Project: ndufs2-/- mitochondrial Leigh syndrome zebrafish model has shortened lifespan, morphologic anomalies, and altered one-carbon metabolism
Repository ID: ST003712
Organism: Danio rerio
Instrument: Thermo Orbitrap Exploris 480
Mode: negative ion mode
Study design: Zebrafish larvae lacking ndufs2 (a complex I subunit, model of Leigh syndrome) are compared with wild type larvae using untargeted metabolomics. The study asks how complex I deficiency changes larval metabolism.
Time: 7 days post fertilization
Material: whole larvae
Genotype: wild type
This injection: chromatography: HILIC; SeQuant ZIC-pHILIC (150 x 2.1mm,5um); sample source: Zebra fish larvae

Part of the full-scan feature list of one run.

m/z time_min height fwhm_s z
299.007 6.69 1.2e5 20 -
459.140 6.69 1.0e5 9 -
202.027 6.71 5.0e5 20 1
248.151 6.71 2.6e5 10 -
343.073 6.71 2.1e5 16 -
631.328 6.71 1.4e5 17 -
176.981 6.71 1.4e5 33 -
157.037 6.74 7.0e5 7 -
144.031 6.74 2.8e5 16 -
272.055 6.74 2.1e5 24 -
186.008 6.74 1.9e5 17 -
219.099 6.74 1.5e5 9 -
262.094 6.74 1.0e5 11 -
159.078 6.76 7.0e5 7 -
256.060 6.76 5.4e5 14 -
258.057 6.76 2.2e5 11 -
283.029 6.76 2.1e5 23 -
157.995 6.76 1.4e5 37 -
302.123 6.76 1.4e5 11 -
296.139 6.76 1.1e5 9 -
237.089 6.76 1.1e5 7 -
336.058 6.76 1.0e5 10 -
259.131 6.76 1.0e5 10 -
146.083 6.78 1.2e6 10 1
116.036 6.78 4.8e5 16 -
189.088 6.78 3.4e5 7 -
203.104 6.78 3.3e5 10 -
190.036 6.78 3.2e5 50 -
338.074 6.78 3.2e5 9 -
308.082 6.78 2.7e5 10 -
191.057 6.78 2.5e5 16 -
126.020 6.78 2.0e5 11 -
187.109 6.78 1.9e5 10 -
255.110 6.78 1.4e5 9 -
203.068 6.78 1.3e5 17 -
426.110 6.78 1.1e5 9 -
183.029 6.78 1.1e5 30 -
155.035 6.78 1.0e5 41 -
269.213 6.81 7.6e5 650 -
201.114 6.81 1.4e5 16 -
